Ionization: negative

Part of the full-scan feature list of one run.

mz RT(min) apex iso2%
195.804 12.20 2.3e1 -
199.803 12.20 1.2e1 -
162.986 12.20 9.1e0 -
126.932 12.21 4.1e0 -
225.794 12.21 3.0e0 -
168.834 12.22 1.6e1 -
405.260 12.24 2.4e1 -
199.844 12.24 1.3e1 -
265.130 12.24 5.8e0 -
134.894 12.27 3.4e1 -
197.802 12.27 2.9e1 -
405.270 12.27 2.0e1 -
173.863 12.27 4.1e0 -
143.860 12.28 5.1e0 -
170.831 12.30 3.1e1 -
172.831 12.30 2.7e1 -
125.870 12.30 2.6e1 -
155.865 12.30 9.1e0 -
145.931 12.30 8.1e0 -
135.895 12.30 7.1e0 -
195.806 12.30 2.3e1 -
183.011 12.30 1.5e1 -
486.277 12.30 1.0e1 -
713.158 12.30 4.9e0 -
162.836 12.32 2.2e1 -
100.929 12.34 3.8e1 -
208.814 12.34 1.0e1 -
177.845 12.34 6.1e0 -
174.869 12.35 8.1e0 -
339.199 12.35 7.9e0 -
249.146 12.35 5.1e0 -
122.894 12.35 5.1e0 -
117.924 12.35 2.6e1 -
160.840 12.35 2.3e1 -
144.919 12.36 1.1e1 -
174.826 12.37 1.4e1 -
182.861 12.37 4.1e0 -
134.891 12.38 2.9e1 -
199.801 12.38 1.9e1 -
160.837 12.39 1.8e1 -
137.007 12.40 3.4e1 -
172.825 12.40 2.1e1 -
112.984 12.40 7.1e0 -
168.832 12.41 2.0e1 -
136.887 12.41 1.6e1 -
127.866 12.41 1.3e1 -
128.927 12.41 7.1e0 -
122.896 12.41 5.1e0 -
486.285 12.41 1.0e1 -
637.131 12.41 6.1e0 -
125.927 12.42 1.6e1 -
197.853 12.42 8.1e0 -
485.269 12.44 3.1e1 -
162.979 12.44 1.3e1 -
135.894 12.44 6.5e0 -
146.933 12.44 6.0e0 -
164.831 12.46 1.0e1 -
312.160 12.46 9.5e0 -
118.927 12.47 8.1e0 -
120.905 12.47 4.1e0 -
101.930 12.48 7.5e0 -
178.979 12.51 1.0e1 -
141.867 12.52 1.0e1 -
126.931 12.52 4.1e0 -
114.936 12.52 1.5e1 -
112.987 12.52 9.1e0 -
170.835 12.53 3.1e1 -
168.836 12.53 1.6e1 -
405.258 12.55 2.3e1 -
102.944 12.55 2.2e1 -
293.176 12.55 7.1e0 -
182.852 12.55 6.1e0 -
742.477 12.56 6.1e0 -
136.890 12.57 1.7e1 -
118.991 12.57 1.0e1 -
216.851 12.57 8.1e0 -
170.830 12.58 2.9e1 -
707.471 12.58 6.3e0 -
637.137 12.58 5.1e0 -
157.866 12.59 5.5e0 -
815.485 12.60 1.2e1 -
118.903 12.60 6.1e0 -
205.843 12.61 7.1e0 -
485.268 12.62 4.0e1 -
197.806 12.62 3.0e1 -
161.862 12.62 1.4e1 -
102.942 12.62 1.3e1 -
125.927 12.62 1.2e1 -
163.868 12.62 1.2e1 -
164.834 12.62 9.1e0 -
168.835 12.63 2.2e1 -
486.278 12.63 1.8e1 -
146.932 12.63 1.1e1 -
172.830 12.63 2.9e1 -
134.889 12.64 2.7e1 -
113.926 12.64 1.0e1 -
134.893 12.65 3.2e1 -
741.439 12.65 1.0e1 -
199.849 12.66 1.5e1 -
162.983 12.66 1.0e1 -
